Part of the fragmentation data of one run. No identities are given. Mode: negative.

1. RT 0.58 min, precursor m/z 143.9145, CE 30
[143.915, 11]|[135.831, 4]|[99.925, 100]

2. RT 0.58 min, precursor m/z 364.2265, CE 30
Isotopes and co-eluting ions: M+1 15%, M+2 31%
[220.755, 100]|[183.445, 50]|[159.628, 51]|[143.479, 48]
[116.917, 49]

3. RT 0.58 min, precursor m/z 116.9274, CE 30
[116.927, 100]|[99.925, 24]|[90.008, 2]

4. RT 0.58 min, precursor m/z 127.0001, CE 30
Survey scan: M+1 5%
[88.749, 100]|[83.433, 98]

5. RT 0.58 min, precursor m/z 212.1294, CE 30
[156.012, 20]|[148.112, 100]|[146.097, 43]|[141.000, 27]
[136.043, 21]|[134.027, 6]|[92.049, 24]

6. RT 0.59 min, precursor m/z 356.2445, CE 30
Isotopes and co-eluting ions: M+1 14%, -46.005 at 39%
[226.163, 59]|[220.760, 100]|[176.891, 64]|[142.079, 69]
[83.938, 59]

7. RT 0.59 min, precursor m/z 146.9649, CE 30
[124.663, 100]|[87.839, 100]

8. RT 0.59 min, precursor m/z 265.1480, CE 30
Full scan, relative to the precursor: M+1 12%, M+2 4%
[265.148, 100]|[214.096, 2]|[96.959, 34]

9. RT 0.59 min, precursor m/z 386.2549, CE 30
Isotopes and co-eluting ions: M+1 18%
[308.222, 100]|[290.215, 36]|[220.762, 37]|[142.903, 26]
[137.096, 30]

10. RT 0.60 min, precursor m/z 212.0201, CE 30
[156.012, 22]|[148.112, 100]|[146.097, 46]|[141.001, 30]
[136.043, 22]|[134.027, 6]|[92.049, 25]

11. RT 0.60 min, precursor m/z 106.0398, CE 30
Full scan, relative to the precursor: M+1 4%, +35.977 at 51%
[106.116, 2]|[106.040, 100]

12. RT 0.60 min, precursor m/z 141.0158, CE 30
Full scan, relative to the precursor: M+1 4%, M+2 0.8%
[133.021, 94]|[131.939, 92]|[95.064, 100]|[82.930, 83]

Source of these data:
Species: Homo sapiens
Instrument: Thermo Q Exactive HF hybrid Orbitrap
Study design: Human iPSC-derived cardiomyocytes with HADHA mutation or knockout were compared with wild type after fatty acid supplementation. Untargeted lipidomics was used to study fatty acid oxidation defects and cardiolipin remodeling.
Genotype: HADHA knockout
Treatment: fatty acid supplementation
Material: iPSC-derived cardiomyocytes
Method: reversed phase C18, negative mode
Time: 6 days
Mass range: lowmz
Project: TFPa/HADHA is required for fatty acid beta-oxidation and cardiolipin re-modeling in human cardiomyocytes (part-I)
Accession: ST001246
